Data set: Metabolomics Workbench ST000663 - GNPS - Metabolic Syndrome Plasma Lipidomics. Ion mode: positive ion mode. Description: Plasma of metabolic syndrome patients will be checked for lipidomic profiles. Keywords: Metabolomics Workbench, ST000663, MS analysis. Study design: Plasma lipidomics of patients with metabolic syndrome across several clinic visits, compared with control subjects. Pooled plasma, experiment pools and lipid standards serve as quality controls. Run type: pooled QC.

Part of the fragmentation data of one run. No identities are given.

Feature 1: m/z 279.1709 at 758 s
88.1128	180
98.9759	999
116.9859	67
121.0281	27
149.0229	446
158.0122	21
158.9960	662
159.0324	345
173.0506	26
177.0066	150
177.0431	98
201.0460	253
205.0849	42
219.0178	67
219.0538	247
219.0893	74
237.0642	32

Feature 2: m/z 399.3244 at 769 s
80.9517	18
88.1145	19
173.1020	40
180.9716	34
199.0702	29
234.9025	23
252.9162	24
256.9630	269
274.9754	50
276.9513	34
296.2958	26
299.1562	57
338.8801	37
338.9672	897
339.1581	65
356.9739	134
356.9892	19
381.3108	193
382.3689	30
399.3237	999

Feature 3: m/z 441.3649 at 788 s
59.0610	30
88.1132	998
128.9518	134
172.9435	207
198.9848	222
260.9528	255
298.9498	613
321.0125	212
321.2033	282
380.9346	231
380.9593	999
383.3197	386

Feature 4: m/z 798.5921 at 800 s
149.0229	197
167.0339	71
261.1490	39
279.1575	103
391.2841	999
408.3111	28
738.3914	27
798.5851	121

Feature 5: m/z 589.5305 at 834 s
59.0626	306
88.1163	37
413.2653	270
529.2318	305
589.5281	999

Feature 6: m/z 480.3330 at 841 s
88.1130	999
89.1161	310
90.1192	34
102.1282	43
223.0631	37
281.0517	26
297.0828	21
371.1030	30
372.9731	29
445.3746	39
463.3771	53
480.3324	105

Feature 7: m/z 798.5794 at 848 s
113.1328	30
149.0228	194
167.0330	63
261.1463	36
279.1581	100
391.2836	999
408.3093	24
798.5873	125

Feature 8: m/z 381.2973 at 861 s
88.1143	37
102.1286	100
103.1329	45
172.9433	25
216.9541	9
260.9320	21
260.9597	124
278.9637	11
278.9740	29
279.0860	21
280.0966	51
298.9515	28
320.9456	17
320.9541	40
321.0925	26
321.2131	23
323.1244	6
381.2964	999

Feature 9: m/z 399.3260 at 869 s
88.1138	24
98.9752	15
102.1296	32
173.0991	39
180.9753	15
199.0720	26
214.9577	16
251.0072	18
256.9636	229
274.9792	12
287.1089	13
294.9602	13
296.2973	13
299.1612	61
338.9690	607
339.1537	68
356.9736	91
381.3152	199
382.2102	22
399.3255	999

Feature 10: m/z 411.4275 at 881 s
59.0644	46
88.1131	691
102.1290	46
113.1328	48
149.0229	999
150.0276	635
151.0284	369
152.0316	93
167.0363	87
168.0362	39
178.9582	40
221.0073	268
263.0573	341
280.1595	50
281.0662	76
324.3257	81
375.2063	189
394.2326	596
394.2973	566
394.3234	45
411.4273	244

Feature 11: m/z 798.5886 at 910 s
113.1328	23
149.0232	208
167.0331	66
261.1486	45
279.1592	90
391.2841	999
408.3107	30
798.5866	126

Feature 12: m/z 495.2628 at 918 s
102.1281	21
301.1418	49
413.2657	999

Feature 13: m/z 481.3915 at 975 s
88.1128	999
89.1165	492
90.1181	39
102.1267	99
103.1292	47
224.0662	23
256.9612	99
257.0023	253
262.9739	34
274.9792	34
275.0112	197
281.0540	87
282.0450	61
298.0800	36
300.9869	81
311.1174	46
316.9045	46
316.9598	46
319.0096	55
334.9498	66
338.9614	48
361.0128	69
372.1008	40
378.9957	20
379.0103	156
396.1055	62
413.2617	116
420.9606	95
420.9820	42
446.3640	55
464.3756	100

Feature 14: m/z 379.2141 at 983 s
80.9493	25
149.0224	302
172.9444	72
214.9518	999
232.9530	105
232.9617	189
256.9631	132
257.0039	177
258.9293	111
258.9394	155
258.9634	432
275.0060	23
276.9786	401
319.0472	25
379.2101	255

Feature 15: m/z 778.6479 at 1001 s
193.0161	22
209.0100	22
221.0474	114
237.0428	94
239.0574	28
253.0375	28
461.2912	29
473.3307	152
479.3029	40
489.3198	30
491.3390	192
725.6130	34
731.5815	41
743.6215	999
760.6493	36
761.6314	297

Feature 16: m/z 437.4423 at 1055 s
59.0629	52
88.1131	940
102.1278	36
117.0727	26
149.0208	183
150.0240	92
214.9494	35
256.9633	999
274.9750	379
316.9536	42
316.9850	70
317.0104	42
317.0252	28
334.9951	43
350.3389	192
377.0654	46
377.1978	61
377.2224	107
377.2466	107
394.9813	31
420.3181	186
420.3537	32
437.4427	544

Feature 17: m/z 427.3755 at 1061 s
88.1122	163
102.1294	789
104.9937	107
121.1031	114
185.1154	921
203.1297	49
262.9793	844
323.0263	312
337.8605	191
341.0276	192
341.0443	192
344.9862	999
357.0539	328
366.9879	66
427.3763	861

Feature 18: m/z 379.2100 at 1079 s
98.9879	128
112.9200	47
149.0222	224
172.9424	173
196.9413	288
214.9538	999
232.8908	67
232.9689	140
256.8785	117
256.9634	311
256.9944	70
258.8491	24
258.9160	118
258.9357	230
258.9612	195
258.9688	141
273.0159	73
274.9783	61
275.0122	170
276.9700	122
298.9528	76
319.0062	52
319.0654	79
319.1461	79
379.2128	150

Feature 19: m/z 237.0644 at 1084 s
71.9544	36
98.9753	999
98.9983	20
113.9646	58
116.9691	266
116.9873	40
134.9725	24
136.9214	97
149.0266	56
158.9964	657
159.0332	310
175.0561	36
177.0070	305
177.0515	32
195.0344	192
219.0152	80
219.0545	213
219.0892	40
237.0648	52

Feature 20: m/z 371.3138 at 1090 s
59.0621	320
111.0433	70
129.0542	228
147.0608	144
166.9544	202
170.9178	58
175.0124	59
184.9623	81
188.9539	61
188.9743	82
194.9548	114
204.9726	64
222.9917	67
241.1797	323
249.0480	70
250.8375	71
265.0689	145
266.8434	73
266.9893	316
268.2666	122
268.9729	999
281.0458	50
292.8772	102
310.9011	210
310.9409	52
311.0232	262
311.0828	105
312.9113	79
326.0039	309
326.2178	54
329.0215	243
353.2482	223
354.2019	336
354.2768	224
354.3378	224
354.3677	140

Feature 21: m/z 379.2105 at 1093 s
149.0220	141
154.9314	115
172.9406	294
196.9413	120
214.9548	999
216.9518	73
216.9602	58
232.9639	241
232.9766	50
256.9660	293
256.9958	58
258.9288	106
258.9704	111
275.0093	180
316.9460	53
318.9542	53
319.0000	141

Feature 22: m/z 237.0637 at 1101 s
54.9874	23
56.9669	21
71.9524	22
98.9758	999
116.9684	143
116.9847	68
158.9956	558
159.0325	261
177.0062	118
177.0445	72
195.0351	85
219.0184	62
219.0528	107
219.0907	26

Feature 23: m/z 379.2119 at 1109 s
98.9767	44
149.0213	135
172.9423	134
196.9391	62
198.9589	28
214.9536	999
216.9518	24
232.9647	208
256.9657	281
256.9995	148
257.9715	33
258.9476	150
258.9685	113
260.9614	26
274.9742	107
275.0086	136
276.9536	25
276.9730	70
318.9516	31
319.0007	22
319.0098	79
334.8179	24

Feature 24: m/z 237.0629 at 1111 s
54.9920	21
56.9662	39
71.9532	21
98.9758	999
116.9673	117
116.9851	88
158.9959	609
159.0325	252
177.0060	151
177.0432	56
195.0343	111
219.0178	40
219.0538	124
